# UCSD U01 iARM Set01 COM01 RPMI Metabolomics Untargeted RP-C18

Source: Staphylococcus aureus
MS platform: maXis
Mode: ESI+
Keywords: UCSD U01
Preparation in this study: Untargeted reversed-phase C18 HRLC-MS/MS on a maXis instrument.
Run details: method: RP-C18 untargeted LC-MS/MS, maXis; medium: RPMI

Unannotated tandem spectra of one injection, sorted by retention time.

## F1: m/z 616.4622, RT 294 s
117.095	39
175.136	35
393.964	34
395.971	19
413.979	23
415.978	25
475.990	36
477.991	58
540.008	100
558.016	63

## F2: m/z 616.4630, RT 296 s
117.097	26
175.137	10
393.974	19
413.985	11
415.971	11
455.989	23
475.998	26
477.990	26
540.005	100
558.025	38

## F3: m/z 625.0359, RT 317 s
393.973	2
475.993	2
477.990	4
540.006	11
558.017	4
622.029	100
623.032	19

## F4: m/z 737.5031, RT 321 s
737.356	2
737.503	100

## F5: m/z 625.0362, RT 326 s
455.989	2
475.995	2
477.991	4
540.007	11
558.017	4
622.029	100
623.032	19

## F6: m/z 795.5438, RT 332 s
795.544	100

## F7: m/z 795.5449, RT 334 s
795.419	2
795.543	100

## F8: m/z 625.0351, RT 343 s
475.995	2
477.990	4
540.007	10
558.018	4
622.030	100
623.033	19

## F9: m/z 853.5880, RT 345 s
853.586	100

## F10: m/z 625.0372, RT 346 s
393.972	2
475.994	2
477.990	4
540.007	11
558.018	4
622.030	100
623.033	18

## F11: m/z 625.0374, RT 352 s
393.972	2
475.994	2
477.991	4
540.007	10
558.018	4
622.030	100
623.033	19

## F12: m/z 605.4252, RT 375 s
605.323	5
605.425	100

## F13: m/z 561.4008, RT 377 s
559.513	9
561.400	100

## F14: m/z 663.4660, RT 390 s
663.374	2
663.466	100

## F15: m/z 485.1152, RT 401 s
227.049	24
283.182	22
485.117	100

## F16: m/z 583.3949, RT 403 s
117.098	3
311.297	6
368.356	12
369.359	4
558.011	6
583.396	100

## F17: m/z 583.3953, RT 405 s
123.119	3
311.302	3
368.355	13
369.360	5
476.000	2
558.020	4
583.396	100

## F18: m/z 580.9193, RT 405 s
117.098	24
368.354	100
369.357	18

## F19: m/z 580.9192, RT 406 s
123.120	17
311.297	22
368.356	100
369.364	21

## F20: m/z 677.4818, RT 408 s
677.311	2
677.358	2
677.482	100

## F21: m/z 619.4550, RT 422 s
331.957	9
393.973	19
413.980	13
415.974	17
455.989	15
475.996	19
477.991	39
540.007	100
541.011	10
558.018	33

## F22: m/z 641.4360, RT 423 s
117.094	4
175.138	3
389.258	3
641.435	100

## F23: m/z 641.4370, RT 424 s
117.096	5
175.139	1
233.177	1
313.201	1
641.439	100

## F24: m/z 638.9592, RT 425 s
117.095	100
175.135	76
233.178	76
371.238	35

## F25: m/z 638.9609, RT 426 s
99.086	21
117.097	100
175.133	52
184.890	21
389.256	21
505.338	26

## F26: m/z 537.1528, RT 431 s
223.069	58
225.048	41
282.284	38
285.012	64
286.013	20
299.065	57
355.073	100
356.074	42
357.069	21
371.104	19

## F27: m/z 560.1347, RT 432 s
223.070	11
225.064	10
227.041	8
287.011	8
302.064	10
356.075	9
357.063	8
358.071	22
359.067	8
560.135	100

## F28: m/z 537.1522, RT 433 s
223.066	46
225.049	38
282.282	100
283.286	19
285.013	47
299.064	58
299.307	22
355.075	80
356.073	29
357.074	21

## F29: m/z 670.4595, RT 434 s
117.097	4
175.136	1
233.177	3
667.476	1
667.791	2
670.459	100

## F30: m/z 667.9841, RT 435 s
117.096	100
175.138	65
233.177	46
291.221	28
313.202	37
331.224	18
447.300	27
